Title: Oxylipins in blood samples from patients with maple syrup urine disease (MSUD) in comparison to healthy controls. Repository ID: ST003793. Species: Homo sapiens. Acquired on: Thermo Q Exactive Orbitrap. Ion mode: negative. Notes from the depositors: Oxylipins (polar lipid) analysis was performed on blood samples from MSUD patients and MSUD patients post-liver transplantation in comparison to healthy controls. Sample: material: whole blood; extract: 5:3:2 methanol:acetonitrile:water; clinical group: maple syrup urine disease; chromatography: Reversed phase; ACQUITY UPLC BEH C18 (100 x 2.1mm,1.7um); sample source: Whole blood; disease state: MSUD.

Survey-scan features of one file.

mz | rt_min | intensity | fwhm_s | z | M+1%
491.212 | 4.66 | 8.9e4 | 10 | - | -
620.230 | 4.66 | 8.6e4 | 2 | - | -
698.224 | 4.66 | 7.1e4 | 3 | - | -
704.242 | 4.66 | 6.9e4 | 3 | - | -
203.940 | 4.66 | 6.2e4 | 113 | - | -
682.246 | 4.66 | 5.7e4 | 2 | - | -
784.425 | 4.66 | 5.4e4 | 6 | - | -
420.252 | 4.66 | 1.4e5 | 2 | - | -
594.281 | 4.66 | 8.9e4 | 2 | - | -
736.404 | 4.66 | 8.8e4 | 6 | 1 | 38
645.993 | 4.66 | 7.9e4 | 2 | - | -
720.410 | 4.66 | 7.3e4 | 15 | 1 | 49
691.001 | 4.66 | 6.8e4 | 17 | - | -
750.420 | 4.66 | 5.8e4 | 11 | - | -
614.346 | 4.67 | 5.5e5 | 3 | 1 | 35
397.226 | 4.67 | 4.8e5 | 3 | 1 | 21
693.997 | 4.67 | 7.4e4 | 15 | - | -
489.359 | 4.67 | 6.8e4 | 3 | - | -
321.244 | 4.67 | 6.0e4 | 5 | - | -
317.212 | 4.68 | 3.2e5 | 3 | 1 | 20
505.227 | 4.68 | 5.6e4 | 4 | - | -
441.253 | 4.68 | 2.2e5 | 3 | 1 | 23
223.170 | 4.68 | 7.1e4 | 3 | - | -
485.279 | 4.69 | 1.2e5 | 4 | - | -
762.420 | 4.69 | 7.3e4 | 9 | - | -
780.392 | 4.69 | 6.3e4 | 3 | - | -
462.336 | 4.69 | 5.9e4 | 2 | - | -
712.405 | 4.69 | 5.7e5 | 3 | 1 | 44
540.352 | 4.69 | 3.1e5 | 3 | 1 | 32
566.250 | 4.69 | 2.1e5 | 3 | 1 | 36
144.102 | 4.69 | 1.3e5 | 3 | - | -
428.375 | 4.69 | 1.1e5 | 3 | - | -
188.092 | 4.69 | 1.1e5 | 3 | - | -
580.407 | 4.69 | 1.1e5 | 3 | 1 | 31
329.270 | 4.69 | 9.4e4 | 3 | - | -
612.254 | 4.69 | 8.9e4 | 3 | - | -
590.347 | 4.70 | 2.1e5 | 3 | 1 | 35
570.285 | 4.70 | 1.3e5 | 3 | 1 | 28
426.359 | 4.70 | 6.9e4 | 3 | - | -
606.236 | 4.70 | 5.4e4 | 2 | - | -
438.263 | 4.71 | 3.1e5 | 3 | 1 | 25
574.315 | 4.71 | 1.1e5 | 6 | 1 | 34
728.399 | 4.71 | 8.4e4 | 5 | 1 | 43
327.254 | 4.71 | 5.6e4 | 3 | - | -
692.996 | 4.71 | 1.5e5 | 17 | - | -
510.215 | 4.71 | 1.1e5 | 3 | - | -
710.389 | 4.71 | 1.1e5 | 4 | 1 | 33
698.389 | 4.71 | 9.1e4 | 3 | 1 | 40
740.436 | 4.71 | 7.5e4 | 3 | 1 | 48
696.374 | 4.71 | 6.4e4 | 6 | - | -
478.235 | 4.71 | 5.8e4 | 3 | - | -
687.277 | 4.71 | 5.5e4 | 3 | - | -
761.522 | 4.72 | 2.5e5 | 2 | 1 | 44
516.232 | 4.72 | 2.0e5 | 3 | 1 | 20
494.238 | 4.72 | 1.0e5 | 3 | - | -
438.216 | 4.72 | 7.8e4 | 3 | - | -
692.000 | 4.72 | 6.7e4 | 17 | - | -
783.504 | 4.72 | 6.6e4 | 2 | - | -
640.347 | 4.72 | 5.6e4 | 4 | - | -
341.212 | 4.73 | 2.2e5 | 3 | 1 | 24
552.331 | 4.73 | 1.3e5 | 3 | 1 | 33
347.259 | 4.73 | 1.3e5 | 4 | 1 | 26
528.273 | 4.73 | 1.3e5 | 3 | 1 | 33
722.388 | 4.73 | 9.4e4 | 5 | 1 | 38
650.368 | 4.74 | 2.7e5 | 3 | 1 | 34
271.228 | 4.74 | 1.6e5 | 3 | 1 | 17
498.380 | 4.74 | 1.6e5 | 3 | 1 | 35
738.420 | 4.74 | 9.0e4 | 6 | - | -
638.368 | 4.74 | 9.0e4 | 3 | 1 | 28
510.320 | 4.74 | 8.0e4 | 4 | - | -
704.378 | 4.74 | 6.4e4 | 10 | 1 | 41
696.409 | 4.74 | 6.2e4 | 3 | - | -
200.858 | 4.74 | 5.7e4 | 13 | - | -
594.282 | 4.74 | 5.0e5 | 3 | - | -
668.378 | 4.74 | 1.1e5 | 4 | 1 | 31
309.280 | 4.74 | 9.4e4 | 3 | - | -
662.270 | 4.74 | 7.8e4 | 2 | 1 | 49
460.245 | 4.74 | 7.2e4 | 3 | - | -
555.273 | 4.74 | 7.2e4 | 3 | - | -
595.288 | 4.75 | 4.8e5 | 3 | 1 | 26
235.170 | 4.75 | 3.3e5 | 3 | 1 | 14
788.436 | 4.75 | 1.1e5 | 3 | 1 | 47
552.273 | 4.75 | 6.7e4 | 3 | 1 | 40
636.352 | 4.76 | 1.6e5 | 4 | 1 | 31
694.394 | 4.76 | 1.4e5 | 3 | 1 | 32
202.939 | 4.76 | 1.0e5 | 123 | - | -
732.372 | 4.76 | 6.3e4 | 4 | - | -
676.306 | 4.78 | 2.5e5 | 3 | 1 | 31
502.295 | 4.78 | 2.0e5 | 3 | 1 | 27
339.290 | 4.78 | 2.0e5 | 3 | 1 | 21
248.582 | 4.78 | 1.8e5 | 41 | - | -
592.297 | 4.78 | 1.7e5 | 3 | 1 | 21
654.310 | 4.78 | 1.4e5 | 3 | 1 | 39
670.289 | 4.78 | 1.1e5 | 3 | 1 | 30
598.290 | 4.78 | 9.8e4 | 3 | - | -
612.261 | 4.78 | 9.5e4 | 3 | 1 | 40
584.357 | 4.78 | 7.4e4 | 3 | - | -
678.363 | 4.78 | 6.6e4 | 11 | - | -
692.378 | 4.78 | 5.8e4 | 10 | - | -
430.183 | 4.78 | 5.7e4 | 2 | - | -
744.410 | 4.78 | 5.6e4 | 5 | - | -
300.263 | 4.78 | 5.5e4 | 3 | - | -
554.289 | 4.78 | 2.4e5 | 3 | 1 | 32
415.322 | 4.78 | 7.8e4 | 3 | - | -
652.384 | 4.79 | 1.1e5 | 4 | 1 | 44
680.342 | 4.79 | 5.4e4 | 3 | - | -
248.080 | 4.80 | 5.5e5 | 46 | - | -
658.334 | 4.80 | 1.3e5 | 3 | 1 | 39
223.028 | 4.80 | 1.2e5 | 4 | - | -
718.394 | 4.80 | 1.0e5 | 5 | 1 | 37
464.278 | 4.80 | 8.0e4 | 3 | - | -
580.319 | 4.80 | 6.8e4 | 2 | - | -
407.220 | 4.80 | 5.4e4 | 3 | - | -
239.059 | 4.81 | 2.1e5 | 3 | - | -
531.273 | 4.81 | 1.4e5 | 3 | 1 | 27
325.217 | 4.81 | 1.3e5 | 3 | 1 | 27
243.196 | 4.81 | 1.2e5 | 3 | - | -
165.040 | 4.81 | 9.7e4 | 4 | - | -
443.349 | 4.81 | 6.0e4 | 3 | - | -
484.305 | 4.81 | 1.8e5 | 3 | 1 | 26
343.228 | 4.81 | 1.1e5 | 3 | - | -
546.285 | 4.81 | 9.9e4 | 3 | 1 | 31
614.347 | 4.81 | 8.6e4 | 3 | 1 | 31
692.415 | 4.81 | 8.0e4 | 8 | - | -
666.363 | 4.81 | 6.9e4 | 14 | - | -
732.410 | 4.82 | 3.2e5 | 4 | 1 | 41
700.383 | 4.82 | 6.6e4 | 6 | 1 | 36
450.263 | 4.83 | 5.0e5 | 3 | 1 | 25
622.337 | 4.83 | 3.6e5 | 3 | 1 | 32
676.345 | 4.83 | 3.0e5 | 3 | 1 | 32
323.190 | 4.83 | 1.7e5 | 4 | 1 | 17
662.330 | 4.83 | 8.7e4 | 3 | - | -
616.326 | 4.83 | 8.1e4 | 5 | 1 | 34
706.394 | 4.83 | 7.9e4 | 13 | 1 | 43
602.347 | 4.83 | 7.5e4 | 4 | - | -
678.399 | 4.83 | 7.2e4 | 7 | 1 | 38
716.399 | 4.83 | 7.1e4 | 2 | - | -
580.340 | 4.83 | 2.8e5 | 3 | 1 | 34
690.399 | 4.83 | 1.6e5 | 3 | - | -
626.369 | 4.83 | 1.2e5 | 3 | 1 | 29
794.409 | 4.83 | 6.4e4 | 3 | - | -
550.352 | 4.83 | 6.0e4 | 3 | - | -
712.405 | 4.85 | 1.8e5 | 3 | 1 | 37
592.326 | 4.85 | 1.6e5 | 3 | 1 | 32
406.273 | 4.85 | 1.5e5 | 3 | 1 | 22
542.290 | 4.85 | 7.7e4 | 4 | - | -
624.352 | 4.85 | 4.4e5 | 4 | 1 | 31
299.259 | 4.85 | 2.8e5 | 3 | - | -
249.149 | 4.85 | 2.5e5 | 3 | 1 | 19
447.064 | 4.85 | 1.7e5 | 3 | 1 | 37
481.236 | 4.85 | 1.4e5 | 3 | 1 | 25
393.172 | 4.85 | 1.2e5 | 3 | - | -
463.344 | 4.85 | 8.7e4 | 4 | 1 | 30
642.363 | 4.85 | 8.0e4 | 4 | - | -
578.310 | 4.85 | 7.9e4 | 3 | - | -
622.373 | 4.85 | 6.6e4 | 2 | - | -
420.252 | 4.85 | 6.3e4 | 3 | - | -
718.430 | 4.85 | 5.9e4 | 7 | - | -
365.270 | 4.86 | 3.4e5 | 3 | 1 | 27
507.273 | 4.86 | 2.3e5 | 3 | 1 | 32
634.334 | 4.86 | 1.1e5 | 3 | 1 | 32
481.353 | 4.86 | 1.0e5 | 3 | 1 | 34
504.275 | 4.87 | 8.0e4 | 3 | - | -
598.290 | 4.87 | 1.3e5 | 5 | 1 | 29
183.012 | 4.87 | 7.4e4 | 10 | - | -
628.341 | 4.87 | 6.6e4 | 7 | - | -
653.302 | 4.87 | 6.3e4 | 3 | - | -
556.318 | 4.87 | 5.7e4 | 2 | - | -
656.378 | 4.88 | 2.4e5 | 7 | - | -
670.289 | 4.88 | 1.7e5 | 5 | 1 | 27
610.322 | 4.88 | 1.4e5 | 5 | - | -
655.312 | 4.88 | 9.5e4 | 5 | - | -
677.310 | 4.88 | 7.8e4 | 5 | - | -
624.292 | 4.88 | 7.6e4 | 5 | - | -
744.294 | 4.88 | 5.4e4 | 2 | - | -
526.294 | 4.88 | 5.8e5 | 3 | 1 | 29
592.297 | 4.88 | 3.4e5 | 5 | 1 | 28
613.263 | 4.88 | 8.3e4 | 4 | - | -
495.747 | 4.88 | 6.4e4 | 3 | - | -
585.360 | 4.88 | 6.0e4 | 4 | - | -
255.233 | 4.89 | 4.9e5 | 5 | 1 | 19
588.308 | 4.89 | 6.8e4 | 3 | - | -
635.377 | 4.89 | 5.9e4 | 15 | - | -
570.341 | 4.89 | 5.7e4 | 4 | - | -
580.303 | 4.89 | 5.6e4 | 3 | - | -
552.294 | 4.90 | 3.0e5 | 3 | 1 | 27
654.310 | 4.90 | 2.7e5 | 4 | - | -
295.228 | 4.90 | 2.0e5 | 3 | 1 | 20
135.084 | 4.90 | 2.0e5 | 3 | - | -
584.356 | 4.90 | 2.0e5 | 4 | - | -
612.260 | 4.90 | 1.9e5 | 5 | - | -
636.388 | 4.90 | 1.9e5 | 4 | 1 | 45
496.267 | 4.90 | 1.2e5 | 3 | 1 | 22
617.063 | 4.90 | 1.2e5 | 3 | 1 | 21
557.320 | 4.90 | 1.2e5 | 4 | 1 | 45
369.301 | 4.90 | 8.5e4 | 3 | - | -
135.334 | 4.90 | 5.9e4 | 3 | - | -
233.154 | 4.90 | 5.4e4 | 5 | - | -
460.284 | 4.91 | 2.3e5 | 3 | 1 | 28
204.940 | 4.91 | 1.4e5 | 140 | - | -
271.228 | 4.91 | 1.2e5 | 3 | - | -
644.358 | 4.91 | 9.8e4 | 5 | 1 | 44
198.941 | 4.91 | 8.1e4 | 131 | - | -
648.351 | 4.91 | 1.9e5 | 4 | 1 | 34
394.273 | 4.91 | 1.2e5 | 5 | - | -
249.077 | 4.91 | 6.8e4 | 10 | - | -
236.930 | 4.91 | 5.4e4 | 123 | - | -
609.322 | 4.92 | 6.0e5 | 5 | - | -
676.306 | 4.92 | 3.1e5 | 5 | - | -
117.054 | 4.92 | 2.7e5 | 43 | - | -
580.326 | 4.92 | 1.1e5 | 3 | 1 | 24
554.288 | 4.92 | 9.6e4 | 3 | 1 | 36
676.383 | 4.92 | 7.0e4 | 10 | 1 | 36
510.321 | 4.92 | 6.5e4 | 3 | - | -
752.435 | 4.92 | 6.1e4 | 5 | 1 | 45
476.278 | 4.92 | 2.0e5 | 3 | 1 | 27
367.216 | 4.92 | 9.7e4 | 3 | - | -
325.275 | 4.92 | 8.8e4 | 3 | - | -
317.212 | 4.92 | 7.8e4 | 2 | - | -
422.268 | 4.92 | 7.7e4 | 3 | - | -
652.384 | 4.93 | 1.4e5 | 4 | 1 | 39
657.382 | 4.93 | 8.7e4 | 7 | - | -
341.270 | 4.93 | 5.8e4 | 4 | - | -
269.212 | 4.94 | 2.8e5 | 4 | 1 | 20
668.415 | 4.94 | 1.1e5 | 3 | 1 | 34
552.331 | 4.94 | 6.0e4 | 3 | - | -
621.305 | 4.94 | 1.4e5 | 3 | 1 | 35
437.191 | 4.94 | 7.7e4 | 3 | 2 | 64
698.425 | 4.95 | 2.5e5 | 5 | 1 | 47
570.284 | 4.95 | 2.1e5 | 3 | - | -
536.300 | 4.95 | 1.9e5 | 4 | 1 | 24
249.186 | 4.95 | 1.1e5 | 3 | - | -
706.356 | 4.95 | 1.1e5 | 4 | 1 | 47
718.393 | 4.95 | 7.6e4 | 3 | - | -
225.186 | 4.95 | 2.9e5 | 3 | 1 | 13
685.321 | 4.95 | 8.6e4 | 3 | 1 | 46
556.243 | 4.95 | 6.3e4 | 4 | 2 | 61
690.399 | 4.96 | 2.7e5 | 4 | 1 | 38
706.430 | 4.96 | 1.2e5 | 3 | 1 | 44
720.445 | 4.96 | 6.2e4 | 3 | - | -
411.242 | 4.96 | 5.4e4 | 4 | - | -
596.298 | 4.97 | 8.6e4 | 3 | - | -
606.306 | 4.97 | 8.4e4 | 4 | 1 | 41
616.325 | 4.97 | 5.5e4 | 3 | - | -
281.248 | 4.97 | 9.0e4 | 4 | - | -
510.236 | 4.98 | 6.2e4 | 3 | - | -
616.362 | 4.98 | 2.4e5 | 3 | 1 | 34
588.254 | 4.98 | 1.5e5 | 3 | 1 | 28
552.204 | 4.98 | 7.6e4 | 3 | - | -
582.237 | 4.98 | 7.5e4 | 3 | - | -
550.255 | 4.98 | 6.5e4 | 3 | - | -
113.070 | 4.98 | 5.7e4 | 3 | - | -
321.220 | 4.98 | 5.4e4 | 4 | - | -
556.318 | 4.99 | 4.7e5 | 3 | 1 | 30
506.325 | 4.99 | 4.5e5 | 3 | 1 | 26
664.384 | 4.99 | 3.0e5 | 5 | 1 | 37
620.321 | 4.99 | 1.9e5 | 3 | 1 | 28
431.317 | 4.99 | 1.4e5 | 3 | 1 | 30
610.373 | 4.99 | 1.3e5 | 6 | 1 | 33
578.310 | 4.99 | 1.2e5 | 4 | 1 | 35
702.322 | 4.99 | 1.2e5 | 3 | 1 | 41
618.309 | 4.99 | 1.1e5 | 3 | - | -
568.326 | 4.99 | 1.0e5 | 6 | 1 | 27
654.362 | 4.99 | 9.5e4 | 2 | - | -
670.374 | 4.99 | 7.0e4 | 4 | - | -
680.327 | 4.99 | 6.8e4 | 3 | 1 | 43
638.278 | 4.99 | 6.2e4 | 3 | 1 | 51
534.248 | 4.99 | 5.6e4 | 8 | - | -
682.430 | 5.00 | 3.5e5 | 3 | 1 | 37
517.390 | 5.00 | 1.0e5 | 3 | 1 | 35
662.368 | 5.00 | 7.9e4 | 6 | 1 | 38
522.284 | 5.01 | 6.0e5 | 3 | 1 | 23
275.202 | 5.01 | 1.3e5 | 3 | - | -
638.332 | 5.01 | 7.9e4 | 4 | - | -
178.887 | 5.01 | 7.4e4 | 147 | - | -
299.202 | 5.01 | 7.1e4 | 3 | - | -
394.273 | 5.01 | 6.9e4 | 3 | - | -
255.088 | 5.01 | 6.3e4 | 27 | - | -
634.373 | 5.01 | 1.6e5 | 14 | - | -
483.252 | 5.01 | 1.4e5 | 3 | 1 | 26
680.378 | 5.02 | 5.1e5 | 4 | 1 | 35
716.415 | 5.02 | 3.2e5 | 3 | 1 | 39
668.379 | 5.02 | 2.3e5 | 3 | 1 | 37
734.388 | 5.02 | 5.5e4 | 5 | - | -
732.408 | 5.03 | 8.9e4 | 3 | 1 | 43
485.212 | 5.03 | 5.2e5 | 4 | 2 | 48
462.228 | 5.03 | 7.4e4 | 3 | 1 | 45
450.199 | 5.03 | 5.7e4 | 5 | - | -
608.358 | 5.04 | 2.1e5 | 3 | - | -
702.399 | 5.04 | 1.5e5 | 3 | 1 | 32
529.730 | 5.04 | 1.4e5 | 4 | 2 | 52
594.305 | 5.04 | 1.4e5 | 5 | 1 | 24
564.331 | 5.04 | 1.2e5 | 5 | - | -
526.233 | 5.04 | 1.1e5 | 8 | 2 | 66
500.217 | 5.04 | 1.0e5 | 5 | 2 | 54
180.859 | 5.04 | 9.3e4 | 15 | - | -
476.243 | 5.04 | 7.8e4 | 3 | 2 | 53
672.388 | 5.04 | 7.5e4 | 8 | - | -
535.237 | 5.04 | 7.1e4 | 7 | - | -
479.335 | 5.04 | 6.5e4 | 5 | - | -
662.404 | 5.04 | 6.1e4 | 3 | - | -
774.456 | 5.04 | 6.1e4 | 4 | - | -
520.734 | 5.04 | 5.9e4 | 9 | - | -
533.241 | 5.04 | 5.8e4 | 6 | 2 | 72
470.207 | 5.04 | 5.6e4 | 3 | 2 | 60
692.343 | 5.04 | 5.5e4 | 10 | - | -
620.357 | 5.05 | 2.3e5 | 4 | 1 | 36
669.326 | 5.05 | 2.1e5 | 4 | - | -
201.940 | 5.05 | 1.1e5 | 115 | - | -
299.259 | 5.05 | 9.9e4 | 3 | - | -
626.285 | 5.05 | 7.2e4 | 4 | 1 | 48
533.289 | 5.05 | 6.7e4 | 3 | - | -
653.302 | 5.05 | 8.8e4 | 3 | 1 | 36
664.285 | 5.05 | 6.9e4 | 3 | - | -
596.297 | 5.06 | 4.1e5 | 3 | - | -
606.342 | 5.07 | 1.7e5 | 4 | 1 | 37
281.248 | 5.07 | 1.5e5 | 4 | 1 | 21
584.357 | 5.07 | 1.4e5 | 3 | 1 | 34
592.274 | 5.07 | 7.4e4 | 3 | - | -
670.329 | 5.07 | 7.0e4 | 5 | - | -
491.212 | 5.07 | 5.7e4 | 5 | 2 | 48
614.269 | 5.07 | 1.7e5 | 3 | 1 | 30
692.415 | 5.07 | 8.6e4 | 6 | 1 | 36
576.269 | 5.07 | 8.2e4 | 3 | - | -
608.253 | 5.07 | 7.4e4 | 3 | - | -
447.312 | 5.07 | 5.9e4 | 3 | - | -
505.227 | 5.08 | 3.8e5 | 5 | 2 | 54
477.214 | 5.08 | 1.5e5 | 6 | 2 | 55
491.230 | 5.08 | 9.7e4 | 5 | 2 | 63
616.362 | 5.08 | 8.9e4 | 4 | 1 | 37
578.219 | 5.08 | 7.3e4 | 2 | - | -
483.369 | 5.08 | 7.0e4 | 7 | - | -
536.253 | 5.08 | 6.6e4 | 2 | - | -
514.723 | 5.08 | 5.4e4 | 4 | - | -
441.359 | 5.08 | 9.2e4 | 3 | - | -
540.249 | 5.08 | 6.3e4 | 6 | 2 | 59
594.378 | 5.09 | 2.0e5 | 3 | 1 | 35
457.354 | 5.09 | 6.8e4 | 3 | - | -
704.415 | 5.10 | 2.6e5 | 3 | 1 | 37
748.403 | 5.10 | 9.2e4 | 5 | 1 | 43
596.357 | 5.10 | 8.4e4 | 5 | - | -
669.297 | 5.10 | 7.6e4 | 4 | 1 | 41
690.436 | 5.10 | 6.3e4 | 6 | 1 | 54
579.295 | 5.10 | 5.4e4 | 4 | - | -
622.373 | 5.10 | 5.2e5 | 3 | 1 | 35
564.347 | 5.10 | 2.6e5 | 2 | 1 | 35
257.212 | 5.10 | 2.2e5 | 3 | 1 | 22
608.321 | 5.10 | 2.1e5 | 3 | 1 | 30
295.228 | 5.10 | 1.7e5 | 3 | 1 | 15
465.359 | 5.10 | 1.5e5 | 3 | 1 | 31
740.472 | 5.10 | 1.0e5 | 4 | 1 | 42
362.237 | 5.10 | 9.9e4 | 3 | - | -
580.326 | 5.10 | 8.3e4 | 4 | - | -
795.274 | 5.10 | 8.1e4 | 4 | - | -
464.314 | 5.10 | 7.9e4 | 3 | - | -
646.336 | 5.10 | 6.8e4 | 5 | - | -
638.404 | 5.10 | 6.3e4 | 6 | - | -
688.383 | 5.10 | 6.0e4 | 10 | - | -
538.789 | 5.10 | 5.7e4 | 4 | - | -
789.339 | 5.11 | 3.9e5 | 3 | 1 | 43
592.362 | 5.11 | 3.9e5 | 3 | 1 | 37
733.261 | 5.11 | 1.2e5 | 3 | 1 | 36
753.227 | 5.11 | 7.9e4 | 3 | 1 | 50
636.316 | 5.12 | 1.4e5 | 4 | 1 | 37
255.197 | 5.12 | 1.2e5 | 5 | - | -
648.352 | 5.12 | 9.8e4 | 5 | 1 | 34
614.347 | 5.12 | 9.3e4 | 3 | 1 | 28
725.323 | 5.12 | 5.9e4 | 3 | 1 | 45
544.266 | 5.12 | 1.9e5 | 4 | 1 | 25
213.185 | 5.12 | 1.9e5 | 3 | - | -
628.362 | 5.12 | 1.4e5 | 4 | 1 | 42
226.966 | 5.12 | 9.3e4 | 25 | - | -
538.287 | 5.12 | 8.6e4 | 5 | - | -
293.212 | 5.12 | 7.2e4 | 4 | - | -
620.321 | 5.13 | 3.2e5 | 5 | 1 | 34
512.235 | 5.13 | 1.6e5 | 5 | 2 | 59
632.357 | 5.13 | 1.5e5 | 9 | 1 | 32
496.305 | 5.13 | 1.1e5 | 3 | 1 | 26
406.273 | 5.13 | 1.0e5 | 3 | 1 | 24
520.305 | 5.13 | 7.9e4 | 7 | - | -
638.332 | 5.13 | 7.3e4 | 4 | - | -
477.322 | 5.13 | 7.0e4 | 3 | - | -
602.347 | 5.14 | 1.6e5 | 8 | 1 | 34
708.410 | 5.14 | 8.4e4 | 3 | 1 | 39
588.332 | 5.14 | 7.5e4 | 3 | - | -
510.219 | 5.14 | 6.0e4 | 5 | 2 | 66
711.337 | 5.14 | 5.8e4 | 3 | 1 | 36
660.388 | 5.14 | 5.5e4 | 11 | - | -
597.305 | 5.15 | 5.5e5 | 3 | 1 | 38
594.340 | 5.15 | 2.1e5 | 3 | - | -
466.329 | 5.15 | 1.6e5 | 3 | 1 | 28
562.315 | 5.15 | 9.6e4 | 4 | 1 | 30
516.323 | 5.15 | 8.8e4 | 3 | - | -
525.278 | 5.15 | 7.5e4 | 5 | 2 | 72
695.341 | 5.15 | 7.1e4 | 3 | 1 | 45
624.389 | 5.15 | 1.3e5 | 5 | 1 | 34
251.202 | 5.15 | 1.3e5 | 3 | - | -
620.393 | 5.15 | 9.9e4 | 3 | 1 | 43
506.289 | 5.15 | 8.7e4 | 3 | - | -
642.378 | 5.15 | 6.9e4 | 3 | - | -
